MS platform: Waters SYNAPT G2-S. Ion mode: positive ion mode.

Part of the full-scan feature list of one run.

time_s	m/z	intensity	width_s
76	195.960	1.3e2	24
76	141.072	1.2e2	23
76	304.857	1.0e2	14
77	156.974	4.6e2	61
77	140.967	2.6e2	22
77	232.945	1.8e2	38
77	155.155	1.6e2	13
77	186.936	1.2e2	20
77	230.930	1.2e2	24
77	293.109	1.2e2	41
77	217.957	9.6e1	8
78	232.909	1.8e2	15
78	175.921	1.4e2	16
78	219.947	1.1e2	9
78	205.931	9.4e1	19
79	168.013	1.5e2	22
79	158.975	1.4e2	11
79	300.874	1.2e2	44
79	143.959	1.2e2	29
79	129.980	9.5e1	13
79	304.893	9.4e1	9
80	284.892	1.9e2	10
80	154.932	1.9e2	39
80	270.887	1.6e2	49
80	291.865	1.4e2	20
80	276.909	1.2e2	12
80	319.859	9.7e1	22
82	193.908	1.1e2	6
82	139.051	1.0e2	13
82	210.933	9.3e1	10
83	296.849	1.9e2	26
83	242.887	1.4e2	19
83	156.077	1.3e2	18
83	194.936	1.3e2	33
83	250.957	1.0e2	13
83	293.843	1.0e2	9
83	136.035	9.7e1	23
83	318.868	9.6e1	8
83	173.931	9.1e1	7
84	282.222	1.5e2	18
84	143.039	1.4e2	25
84	148.019	1.3e2	52
84	230.870	1.2e2	8
84	295.194	1.2e2	60
85	165.982	1.7e2	28
85	216.941	1.7e2	33
85	281.050	1.6e2	80
85	225.131	1.3e2	24
85	153.959	1.0e2	18
85	185.114	1.0e2	35
85	294.850	1.0e2	19
85	119.087	9.9e1	18
85	279.861	9.6e1	12
86	130.159	4.0e2	7
86	276.895	1.6e2	9
86	270.920	1.5e2	16
87	211.939	2.7e2	31
87	240.888	1.9e2	33
87	296.844	1.8e2	34
87	172.152	1.8e2	81
87	159.946	1.0e2	12
87	203.052	9.0e1	17
88	235.169	1.8e2	28
88	226.924	1.2e2	30
88	393.219	1.2e2	31
88	336.864	1.0e2	13
88	302.857	9.3e1	11
89	271.907	1.1e2	12
89	207.946	1.1e2	14
89	138.972	9.5e1	6
89	226.877	9.1e1	21
91	298.835	1.3e2	10
91	197.990	1.3e2	25
91	182.985	1.3e2	35
91	212.919	1.2e2	45
91	334.874	1.2e2	8
91	365.104	1.1e2	7
91	230.956	1.1e2	22
91	154.967	9.5e1	28
91	295.894	9.3e1	14
92	134.942	5.4e2	213
92	150.915	1.8e2	43
92	287.888	1.6e2	36
92	112.970	1.4e2	15
92	262.863	1.3e2	10
92	256.897	1.2e2	24
92	181.932	1.2e2	21
92	299.291	1.0e2	7
92	268.921	9.8e1	10
93	210.950	1.8e2	22
93	153.004	1.3e2	20
93	171.100	1.0e2	8
93	215.978	1.0e2	7
93	154.971	9.8e1	14
93	183.933	9.0e1	10
94	173.078	9.1e2	6
94	391.283	1.7e2	15
94	160.967	1.3e2	11
94	380.225	1.1e2	24
94	205.931	9.9e1	18
